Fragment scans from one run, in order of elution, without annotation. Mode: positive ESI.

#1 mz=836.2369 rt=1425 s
776.6470/100.0%
357.0992/48.1%
777.6821/36.6%
356.1198/22.6%
355.1254/21.6%
358.1055/18.5%
359.0760/12.4%
283.0967/9.7%
281.0723/7.1%
431.1233/5.1%
505.2005/5.1%
507.1499/5.0%
268.9984/5.0%
652.7313/4.4%
267.0554/3.9%
506.2004/3.8%
284.0996/3.3%
282.0624/3.1%

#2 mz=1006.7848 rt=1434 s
724.5144/100.0%
282.2770/83.8%
402.4106/52.9%
403.3252/48.7%
699.7105/43.6%
741.7381/36.2%
988.8956/25.2%
725.9342/24.6%
696.5289/23.6%
330.2401/22.2%
971.3517/17.8%
947.6304/14.6%
378.0300/14.4%
908.8733/11.6%
961.8469/9.6%
254.2192/9.1%
634.6406/7.0%
430.3076/6.9%
627.6530/6.3%
404.3221/6.0%
723.5535/4.9%

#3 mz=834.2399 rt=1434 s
355.0706/100.0%
357.0690/72.9%
299.0625/66.2%
356.0714/53.0%
149.0452/49.8%
221.0848/47.1%
239.0956/39.9%
281.0518/33.7%
359.0300/33.4%
301.0601/30.7%
361.0271/28.0%
225.0437/28.0%
285.0101/27.5%
300.0633/26.0%
417.0361/21.2%
167.0559/19.9%
415.0376/16.8%
360.0303/16.4%
341.0175/12.9%
416.0398/12.8%
184.0742/12.7%
287.0078/12.2%
344.9773/11.7%
241.0915/11.2%
222.0856/11.2%
223.0819/10.4%
282.0517/10.2%
286.0094/9.8%

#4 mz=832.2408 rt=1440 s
184.0738/100.0%
355.0706/71.4%
299.0623/39.8%
221.0850/23.4%
359.0294/22.2%
149.0452/22.0%
239.0956/21.4%
281.0517/17.8%
285.0104/16.9%
415.0376/15.8%
225.0434/14.5%
185.0774/13.3%
341.0189/9.5%
167.0558/8.4%
400.9852/6.9%
344.9773/6.3%
429.0887/4.6%
418.9954/4.6%
186.0782/4.2%

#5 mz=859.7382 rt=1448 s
601.3622/100.0%
184.0885/91.9%
841.7924/83.1%
800.6311/36.0%
619.6982/27.4%
801.8059/25.3%
830.1319/25.2%
550.7552/24.2%
636.1276/24.1%
735.8290/23.4%
520.6158/23.3%
798.6019/22.8%
737.5203/17.2%
555.5990/17.2%
583.3759/16.7%
837.8660/15.4%
442.3609/15.3%
712.6435/15.1%
814.5858/14.7%
607.5685/14.6%
719.5341/13.5%
621.3519/12.6%
542.3317/12.5%
842.4374/12.5%
824.5386/12.4%
615.5001/11.8%
438.2629/10.7%
521.4407/10.3%

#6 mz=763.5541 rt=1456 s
283.1255/100.0%
622.7038/97.5%
184.1013/91.1%
507.1161/65.6%
508.1184/63.4%
578.5971/55.7%
284.1187/39.5%
505.2980/38.7%
665.8701/36.0%
282.0798/34.5%
431.1086/29.2%
281.1478/28.9%
432.1605/28.1%
506.2829/26.6%
224.1667/19.1%
433.1135/18.8%
734.6381/18.1%
645.5023/18.1%
344.1245/17.7%
523.4888/17.7%
745.7582/17.4%
639.5910/17.0%
342.0043/15.9%
648.6050/15.9%
747.6732/15.4%
428.9601/15.2%
338.0582/14.1%
643.7494/13.9%

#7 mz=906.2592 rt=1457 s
355.0708/100.0%
359.0293/86.7%
299.0624/56.4%
221.0849/51.8%
239.0956/43.6%
225.0435/42.7%
149.0452/41.8%
341.0186/37.7%
429.0897/34.3%
285.0103/28.1%
281.0518/24.4%
415.0376/18.7%
167.0559/15.5%
400.9857/12.1%
418.9961/10.5%
344.9771/9.4%
475.0039/6.0%
147.0661/4.5%
295.1042/4.4%
266.9998/3.8%
207.0326/3.7%
489.0546/3.1%
326.9663/3.0%

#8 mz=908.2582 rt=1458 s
355.0714/100.0%
359.0297/91.9%
221.0853/68.4%
149.0454/67.0%
299.0629/64.8%
357.0692/61.3%
239.0959/59.3%
225.0438/58.6%
356.0718/49.6%
361.0276/49.6%
360.0302/41.1%
341.0188/40.6%
285.0106/35.1%
281.0522/30.6%
429.0906/27.6%
167.0562/25.8%
301.0607/24.7%
300.0634/24.5%
431.0889/24.0%
343.0180/22.1%
222.0860/18.3%
342.0194/17.8%
430.0914/16.2%
417.0362/16.0%
226.0441/14.9%
240.0968/14.6%
415.0384/14.5%
241.0930/13.6%

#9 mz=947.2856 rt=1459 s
666.8203/100.0%
887.1567/88.3%
930.2892/81.7%
622.4672/68.8%
606.6274/67.0%
904.6091/65.7%
910.5137/62.0%
928.6652/61.6%
918.8559/53.7%
554.2505/46.2%
487.4185/38.1%
929.3922/36.9%
863.9101/35.6%
811.5488/15.8%
813.5525/15.7%

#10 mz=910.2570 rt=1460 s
357.0685/100.0%
361.0273/93.6%
149.0452/78.7%
355.0708/76.5%
239.0956/67.9%
221.0850/65.2%
356.0711/64.3%
225.0433/63.5%
359.0285/54.4%
299.0630/54.2%
360.0289/53.4%
301.0597/51.6%
343.0155/38.1%
431.0879/33.0%
223.0818/32.8%
300.0631/32.1%
227.0406/31.3%
222.0851/30.8%
285.0104/30.3%
241.0921/29.4%
358.0692/29.3%
287.0079/27.7%
240.0960/27.1%
167.0558/26.8%
341.0179/26.4%
362.0281/26.2%
283.0490/25.8%
363.0260/23.1%

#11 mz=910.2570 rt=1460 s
431.0606/100.0%
432.0745/49.7%
430.0819/42.9%
357.0084/38.2%
429.0303/35.7%
433.0646/33.8%
342.9466/26.9%
355.0408/25.7%
356.0754/24.8%
340.9243/19.3%
357.9909/14.8%
341.9603/14.5%
266.9994/9.9%
359.0159/8.9%
283.0545/8.9%
343.9614/8.4%
282.0357/8.2%
280.9695/7.8%
269.0305/5.1%
504.0527/4.3%
345.0555/4.3%
893.0036/3.9%
505.1021/3.3%

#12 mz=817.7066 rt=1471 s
184.0061/100.0%
185.0201/19.6%
799.7390/18.0%
798.7548/15.3%
186.0572/4.4%

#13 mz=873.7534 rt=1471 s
184.0738/100.0%
185.0770/25.3%
186.0789/21.6%
591.1555/5.7%
260.7137/5.3%
188.9819/5.3%
254.3175/5.2%
164.0535/5.2%
422.1844/5.1%
115.0625/4.7%

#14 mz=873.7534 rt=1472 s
183.9968/100.0%
506.0097/29.7%
865.6271/29.6%
635.3825/26.7%
261.0415/24.9%
419.0078/21.9%
813.6786/18.3%
690.6436/15.9%
608.4012/14.8%
615.5509/10.2%
526.2629/8.3%
687.6851/7.2%
185.1942/5.1%
392.1534/4.8%

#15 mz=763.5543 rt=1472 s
184.0484/100.0%
284.0853/80.8%
432.1111/78.0%
282.1291/64.4%
282.9774/60.5%
281.0808/57.3%
504.4556/48.2%
747.4107/48.1%
620.6396/46.1%
631.2952/43.1%
578.6588/41.1%
506.1547/38.4%
285.0440/34.9%
746.4028/32.5%
705.7706/29.3%
343.0080/27.3%
548.3210/23.1%
622.8226/21.5%
514.7734/20.8%
638.7527/18.8%
507.1987/17.6%
430.0458/16.4%
358.0958/15.7%
368.0513/14.0%
438.0220/13.6%
730.1387/13.1%
446.4346/13.0%
387.4330/11.4%

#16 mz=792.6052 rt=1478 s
607.5825/100.0%
651.5736/66.1%
184.1210/44.4%
645.5963/22.1%
310.2927/16.1%
605.7178/13.7%
774.7056/12.9%
668.6747/12.2%
734.2349/10.5%
773.5660/10.3%
529.4609/9.4%
422.2556/8.5%
762.4935/7.5%
322.3422/7.3%
775.5432/6.8%
606.5735/6.8%
672.5465/6.7%
625.8389/6.4%
699.5726/6.3%
582.4470/6.2%
749.3530/6.0%
683.1845/5.5%
173.1669/5.2%
688.3602/5.2%
747.4619/4.8%
177.1977/4.1%
705.6642/4.1%
783.6107/4.0%

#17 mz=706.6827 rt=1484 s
580.3639/100.0%
454.2231/38.3%
453.2196/26.8%
579.3607/23.6%
327.0787/12.4%
328.0822/7.9%

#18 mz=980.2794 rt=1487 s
299.0626/100.0%
359.0293/97.1%
355.0708/79.4%
149.0452/66.0%
221.0847/65.9%
225.0434/57.0%
239.0956/51.7%
415.0370/42.2%
281.0514/40.0%
341.0186/37.4%
285.0106/30.7%
429.0906/25.6%
167.0557/24.6%
344.9766/17.3%
400.9849/12.6%
418.9963/8.9%
326.9650/6.1%
475.0042/5.8%
295.1033/5.7%
207.0341/5.5%
147.0662/5.1%
209.0116/3.9%
264.2686/3.8%
267.0005/3.7%
932.2623/3.1%

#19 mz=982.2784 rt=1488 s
299.0622/100.0%
359.0287/80.2%
149.0451/75.3%
355.0704/71.6%
225.0434/67.9%
221.0846/66.3%
239.0954/56.2%
281.0513/44.7%
357.0683/37.9%
361.0274/35.5%
360.0296/35.1%
341.0178/34.7%
167.0556/32.8%
356.0712/32.8%
301.0597/31.0%
300.0624/30.8%
415.0376/26.5%
285.0097/25.0%
417.0352/18.2%
429.0883/17.6%
226.0436/16.6%
240.0962/16.2%
416.0381/16.1%
283.0500/15.3%
222.0851/15.3%
431.0887/12.6%
342.0205/11.9%
282.0527/11.5%

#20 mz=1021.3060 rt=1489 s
711.4987/100.0%
310.1887/62.0%
712.5192/41.4%
430.3020/35.7%
884.9181/29.8%
926.5847/28.3%
613.0193/21.9%
254.8229/18.5%
416.2471/18.3%
767.5217/16.8%
977.6771/15.9%
402.1472/15.4%
715.7216/15.1%
961.9358/14.7%
710.8843/13.3%
908.9142/12.0%
739.4921/11.4%
891.2271/11.0%
613.6603/5.2%
885.7980/5.0%
523.4697/3.2%

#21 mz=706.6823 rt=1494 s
580.3646/100.0%
454.2238/54.0%
579.3613/30.7%
453.2204/30.2%
327.0795/18.7%
328.0830/11.7%
184.0743/7.7%
334.3638/3.0%

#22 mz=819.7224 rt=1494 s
184.0231/100.0%
185.0130/24.4%
801.7241/12.6%
186.1041/10.0%
634.6441/3.5%

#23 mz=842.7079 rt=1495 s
184.0737/100.0%
701.6425/12.9%
185.0777/10.9%

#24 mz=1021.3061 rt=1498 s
615.5989/100.0%
724.7159/87.9%
664.8376/64.0%
627.6295/47.7%
780.7769/43.6%
386.2701/41.2%
593.3947/38.9%
698.1563/33.1%
829.7838/30.8%
312.3364/27.2%
854.5085/27.0%
251.0087/11.2%

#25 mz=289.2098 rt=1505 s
271.2135/100.0%
230.1454/42.8%
88.1021/41.1%
244.1948/24.8%
272.2246/17.7%
243.1183/14.0%
175.0435/13.4%
247.2101/12.5%
141.0087/10.0%
228.9835/8.8%
89.1248/7.8%
197.1564/7.7%
261.1823/7.3%
253.0593/6.8%
178.9718/6.0%
165.0955/6.0%
228.0293/5.5%
132.9883/5.3%
207.2541/4.8%
254.9423/4.6%
125.1605/4.4%
145.1493/3.1%

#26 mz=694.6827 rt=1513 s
676.7923/100.0%
636.6091/52.8%
677.7274/46.7%
659.6144/39.0%
618.5238/30.3%
579.4158/27.9%
360.3203/25.1%
573.6069/23.8%
309.3634/21.6%
474.4620/21.2%
663.7652/20.4%
658.6007/20.3%
603.2254/19.6%
303.2029/19.3%
187.1390/19.2%
145.1198/17.7%
607.8806/17.0%
562.5610/15.9%
611.4636/15.3%
239.1240/14.6%
342.9326/14.3%
513.5580/14.1%
291.2081/12.9%
425.5231/12.8%
675.8436/12.5%
225.1685/12.3%
190.9606/11.6%
435.5119/11.6%

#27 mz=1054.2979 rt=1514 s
355.0709/100.0%
299.0623/92.5%
359.0292/72.9%
221.0849/71.0%
149.0451/68.4%
239.0954/57.4%
225.0435/55.7%
356.0709/46.2%
281.0519/44.0%
415.0381/33.0%
360.0296/33.0%
300.0631/30.2%
285.0101/30.1%
341.0193/25.1%
167.0560/23.6%
416.0380/20.9%
226.0439/16.3%
344.9769/15.8%
240.0959/14.9%
342.0204/14.3%
222.0857/13.7%
429.0895/12.7%
282.0533/11.7%
150.0444/11.0%
286.0110/10.5%
418.9939/8.8%
400.9831/8.2%
266.9996/8.2%

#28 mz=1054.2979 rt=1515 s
355.0706/100.0%
299.0623/78.9%
359.0291/62.8%
221.0848/56.7%
149.0451/52.5%
225.0433/51.1%
239.0954/48.9%
281.0514/39.9%
285.0103/30.7%
415.0371/29.7%
341.0186/27.2%
167.0558/20.0%
344.9770/15.5%
429.0898/12.5%
400.9857/11.5%
418.9965/10.6%
207.0332/5.5%
475.0066/5.2%
295.1031/5.1%
266.9999/4.7%
147.0658/4.2%
326.9651/4.1%

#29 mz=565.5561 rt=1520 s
309.1371/100.0%
297.2049/52.9%
253.1955/45.2%
291.2560/43.4%
183.0815/30.5%
169.1115/28.1%
141.0328/26.0%
155.1380/23.6%
197.1065/21.4%
239.1406/19.5%
127.0420/19.0%
211.1811/12.1%
257.1716/11.7%
151.0638/8.1%
137.1075/7.3%
123.1089/5.9%
179.1859/4.8%
221.1528/4.8%
165.1412/4.7%
313.3329/3.6%

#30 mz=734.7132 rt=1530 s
184.0423/100.0%
658.6749/75.4%
717.6523/73.2%
716.8196/55.2%
676.8900/19.7%
594.3741/18.7%
674.6495/18.1%
496.4346/13.5%
233.0748/12.5%
419.1149/9.9%
503.3995/9.1%
328.2822/8.6%
585.6136/7.2%
186.0762/6.9%
365.2142/6.5%
685.6636/6.3%
199.1979/6.0%
479.4614/5.8%
464.2620/5.7%
566.3039/5.0%
382.3203/5.0%
647.5327/4.8%
237.0690/4.7%
548.3909/4.6%
699.1813/4.2%
275.1696/4.2%
201.1036/4.2%
352.9771/4.1%

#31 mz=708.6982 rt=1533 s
650.5358/100.0%
582.3270/64.6%
632.7411/57.0%
654.6530/27.0%
255.2271/24.4%
690.7017/24.2%
691.6121/21.7%
273.2257/18.8%
540.6212/14.8%
561.4512/14.5%
209.2076/13.9%
432.3857/13.7%
159.0835/13.0%
314.3531/12.8%
610.4833/12.8%
440.4659/12.6%
186.9662/12.5%
251.2359/12.2%
512.3972/11.6%
317.1747/11.5%
297.1799/11.1%
664.7376/11.0%
646.6594/10.0%
531.5533/9.1%
427.4208/8.8%
596.4376/8.8%
311.3599/8.5%
175.0890/8.0%

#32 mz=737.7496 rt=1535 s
702.6633/100.0%
520.5880/33.8%
439.4110/31.7%
720.3369/30.5%
632.6665/24.4%
719.6236/22.7%
449.5065/20.7%
525.5858/15.4%
575.7137/14.8%
664.8427/13.4%
568.5524/13.2%
486.4703/11.9%
640.6402/9.4%
653.7656/9.3%
658.7951/7.2%
481.7823/6.9%
605.4560/6.9%
422.2484/6.6%
475.3972/6.6%
677.6946/6.5%
548.6263/6.4%
431.3338/6.4%
570.6749/6.0%
678.3307/5.8%
583.8787/5.3%
251.1658/4.9%
547.7632/4.8%
552.4606/4.4%

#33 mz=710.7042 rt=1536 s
693.6193/100.0%
577.7294/58.1%
692.7315/56.0%
563.3597/48.5%
651.8387/43.3%
652.7863/43.3%
431.3049/31.3%
365.3934/30.9%
696.6335/26.4%
281.3467/26.1%
634.8422/24.7%
641.5073/24.7%
437.3677/24.4%
219.2601/22.6%
623.6580/22.5%
598.3531/21.2%
655.7202/18.5%
511.8268/15.7%
455.3491/12.9%
669.5198/10.7%
147.1240/9.9%
495.1877/9.8%
436.7249/9.5%
375.2111/9.1%
398.7233/8.8%
469.2858/8.7%
188.1804/8.7%
198.0635/8.3%

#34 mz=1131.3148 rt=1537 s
149.0452/100.0%
221.0849/99.4%
299.0626/95.7%
225.0435/93.3%
355.0706/91.9%
359.0291/88.1%
239.0954/80.1%
356.0712/55.6%
281.0515/49.4%
357.0687/49.2%
360.0299/49.0%
285.0102/48.1%
300.0630/46.1%
361.0260/41.3%
301.0597/37.6%
226.0437/34.6%
240.0963/33.2%
341.0181/32.9%
167.0557/32.8%
222.0853/28.2%
342.0188/26.6%
286.0101/20.2%
223.0812/19.3%
417.0350/18.9%
287.0075/18.6%
241.0912/18.6%
416.0378/18.0%
282.0527/18.0%

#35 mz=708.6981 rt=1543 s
582.4297/100.0%
690.9537/68.6%
691.7977/33.7%
443.4854/26.1%
595.4844/23.3%
673.4177/21.0%
581.2919/20.8%
502.4449/19.2%
596.3879/17.5%
159.0806/15.6%
395.3474/15.1%
257.2462/14.5%
201.1716/14.4%
471.6812/13.8%
632.7740/12.6%
419.2732/12.5%
577.3498/12.5%
289.2596/11.9%
698.9457/11.6%
437.5206/11.1%
648.5108/11.0%
434.2571/10.6%
466.4189/9.5%
175.0372/9.2%
660.6979/9.1%
583.3506/8.6%
501.4233/8.6%
594.4981/8.6%

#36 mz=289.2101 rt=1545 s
271.1109/100.0%
253.2891/56.5%
272.1805/44.1%
145.1894/34.3%
149.0065/33.9%
191.2320/32.5%
247.1221/29.5%
284.9530/24.1%
238.2392/24.0%
89.0363/22.7%
135.1347/21.1%
197.1515/20.4%
235.1251/19.1%
159.0178/17.6%
231.1152/15.4%
233.1892/14.1%
121.1304/13.2%
262.1372/10.6%
248.1483/10.5%
113.1369/10.1%
225.2790/8.1%
123.1497/7.8%
214.1398/7.7%
166.1938/6.9%
142.0324/6.7%
219.1239/6.4%
175.1628/6.2%
205.2632/3.4%

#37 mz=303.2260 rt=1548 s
285.2652/100.0%
257.2911/44.4%
286.2841/27.1%
145.1336/22.9%
177.1740/14.7%
243.2788/14.2%
267.2823/13.7%
163.1741/13.3%
173.8760/12.8%
197.2029/12.5%
192.1514/9.0%
249.2766/7.3%
203.2234/7.2%
275.1733/6.3%
181.1750/5.7%
130.9716/5.0%
107.1064/5.0%
232.2240/4.8%
186.2200/4.7%
119.0268/4.6%
219.1339/4.2%
110.9944/3.9%
151.0949/3.8%
244.1857/3.1%

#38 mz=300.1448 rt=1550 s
283.2577/100.0%
282.3232/54.9%
265.2555/22.0%
225.8459/11.4%
201.2039/11.2%
264.3056/9.0%
258.0266/7.6%
256.0097/7.1%
240.1526/6.8%
102.1046/4.8%
281.2971/4.6%
223.1138/4.5%
230.0626/3.5%
246.1419/3.4%

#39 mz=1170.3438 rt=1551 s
1145.9176/100.0%
873.3922/74.1%
1113.0638/67.3%
1128.9661/48.1%
478.4219/43.3%
535.2343/42.4%
889.3829/40.9%
1153.7379/33.9%
293.1840/9.1%

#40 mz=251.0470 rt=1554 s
233.1731/100.0%
133.0468/77.6%
132.1245/62.3%
215.1819/33.2%
209.1394/22.2%
232.2244/21.7%
121.0333/20.0%
195.2510/17.3%
159.1313/17.2%
205.1791/17.0%
175.0698/13.8%
155.9752/12.5%
137.1353/10.9%
191.1867/10.0%
120.1401/9.7%
173.1846/9.2%
135.0617/6.7%
145.1554/6.4%
127.1050/5.8%
151.9813/5.5%
149.1461/4.4%
183.1206/4.0%

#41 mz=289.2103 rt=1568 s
271.3148/100.0%
272.3260/30.9%
253.2432/19.3%
217.1355/15.7%
156.1730/14.9%
211.1623/14.8%
230.1827/13.1%
229.0039/10.5%
247.1274/9.6%
175.0729/9.0%
106.0889/7.7%
225.0845/7.4%
145.1510/7.0%
97.0197/7.0%
254.2722/6.6%
212.1918/6.2%
153.1972/5.2%
85.1192/4.9%

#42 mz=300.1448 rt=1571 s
282.1393/100.0%
283.0671/76.4%
254.3046/17.4%
225.1985/15.8%
272.2421/13.0%
247.2363/13.0%
258.2007/12.9%
128.0094/12.5%
128.9928/12.0%
241.2516/11.5%
243.2583/8.8%
71.1025/7.6%
169.0072/7.1%
288.6911/6.9%
199.0315/6.2%
172.1059/4.0%
69.0885/3.8%
97.1086/3.6%
273.3068/3.5%
195.0332/3.3%
265.1241/3.1%
145.0894/3.1%

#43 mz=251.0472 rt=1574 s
233.1008/100.0%
175.1348/28.6%
234.2425/21.9%
89.0864/16.9%
191.1313/14.0%
194.2059/13.8%
215.1756/11.8%
209.2217/9.9%
155.0966/9.8%
101.1305/9.6%
117.1125/8.6%
159.1941/7.6%
205.1296/6.7%
127.1043/4.9%
145.0797/4.8%
167.2120/4.5%
81.0810/4.3%
84.9666/4.2%
147.1510/4.2%
136.9646/3.8%
135.0991/3.6%
123.1572/3.0%

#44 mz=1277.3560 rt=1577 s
355.0037/100.0%
429.0300/78.8%
280.9495/51.5%
340.9464/50.6%
502.9468/49.3%
431.0192/47.9%
430.0244/42.2%
355.9863/33.2%
504.0579/24.5%
357.0622/23.5%
505.0830/22.9%
326.9874/16.8%
415.0328/16.7%
342.9867/16.3%
281.9419/16.2%
341.9378/14.8%
282.9235/11.6%
324.9562/10.8%
266.9827/9.4%
325.8581/5.7%
417.0859/5.1%
579.1919/4.9%
328.9196/4.9%
416.1507/4.9%
295.0483/4.5%
367.7934/4.5%
267.9194/4.1%
576.1463/3.3%

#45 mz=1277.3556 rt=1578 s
354.9920/100.0%
429.0131/79.1%
280.9873/61.4%
356.0710/49.9%
340.9976/46.6%
503.0067/41.2%
504.0364/24.3%
281.9962/21.7%
430.0908/20.8%
325.0206/14.4%
341.9714/13.3%
266.9317/13.2%
265.1098/9.1%
369.1392/8.4%
416.1528/8.3%
414.8804/6.2%
295.1128/5.4%
430.7187/4.5%
1243.2363/3.9%
577.2178/3.9%
327.9116/3.6%
296.0630/3.5%
369.9577/3.1%

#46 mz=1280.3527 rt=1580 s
429.0603/100.0%
430.2015/87.2%
431.0586/61.0%
281.0376/59.7%
357.0988/57.0%
355.0969/53.3%
505.1382/52.5%
355.9946/46.2%
282.9811/34.1%
267.0951/28.9%
340.9771/27.9%
282.0490/27.7%
324.9390/22.2%
432.2019/20.0%
327.0044/18.4%
342.9579/17.1%
325.9431/14.9%
507.0045/14.7%
504.0726/14.3%
503.0883/13.5%
357.9931/13.3%
342.0483/13.1%
268.0824/12.5%
1245.4735/10.2%
506.0894/9.6%
1247.3409/9.0%
1029.0048/8.0%
283.7037/7.4%

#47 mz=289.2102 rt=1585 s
271.2637/100.0%
229.1571/54.2%
261.2101/53.6%
175.1880/33.3%
157.1427/22.7%
201.2440/18.8%
270.2350/14.0%
227.1960/13.5%
89.0812/12.8%
217.0645/11.9%
282.1672/10.7%
284.0901/10.6%
144.9718/10.6%
243.2385/9.3%
183.1427/9.1%
244.2718/9.0%
106.0358/8.1%
80.0383/7.3%
253.2774/5.5%
233.0582/4.4%
225.2071/4.0%
219.0243/3.4%
173.1170/3.1%

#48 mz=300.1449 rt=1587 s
283.1862/100.0%
282.3122/66.8%
241.1705/18.2%
256.3216/14.5%
240.1569/12.4%
128.1507/11.8%
125.0815/9.4%
176.1135/9.4%
137.1241/7.9%
145.1049/7.3%
271.1085/7.1%
210.2402/6.9%
204.0577/5.2%
188.1739/4.3%
227.1801/4.3%
199.0201/3.6%
186.0149/3.5%

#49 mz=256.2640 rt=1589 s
238.2403/100.0%
239.1526/44.4%
196.0652/32.6%
171.0468/19.7%
210.2439/17.9%
215.0967/17.4%
143.0501/13.4%
196.9290/12.9%
162.1031/11.4%
210.9378/7.4%
97.0806/7.3%
143.9435/6.5%
203.0058/6.4%
240.0143/6.3%
83.9838/4.4%
182.1775/4.3%
59.0812/3.5%
214.1619/3.4%

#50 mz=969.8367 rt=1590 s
624.5475/100.0%
952.7653/56.2%
623.5590/54.1%
685.5657/44.5%
698.6219/14.9%
648.5440/13.3%
622.5198/11.5%
621.5306/8.7%
311.2540/6.2%
697.5369/5.7%
312.3550/5.7%
596.6245/5.5%
934.7843/4.8%
671.6771/4.0%
713.8620/3.8%
337.3844/3.6%
625.4658/3.6%

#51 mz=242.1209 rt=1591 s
242.1213/100.0%
106.0651/0.8%
235.9434/0.6%
154.8433/0.6%
152.8960/0.6%
110.9277/0.6%
232.9388/0.6%
90.0953/0.6%
91.9934/0.5%
120.9341/0.5%
124.9144/0.5%
93.1068/0.5%

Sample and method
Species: Homo sapiens
Mass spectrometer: LTQ Orbitrap Velos
Treatment: mock infection
Strain: HEK293T-ACE2
Material: cells
Study: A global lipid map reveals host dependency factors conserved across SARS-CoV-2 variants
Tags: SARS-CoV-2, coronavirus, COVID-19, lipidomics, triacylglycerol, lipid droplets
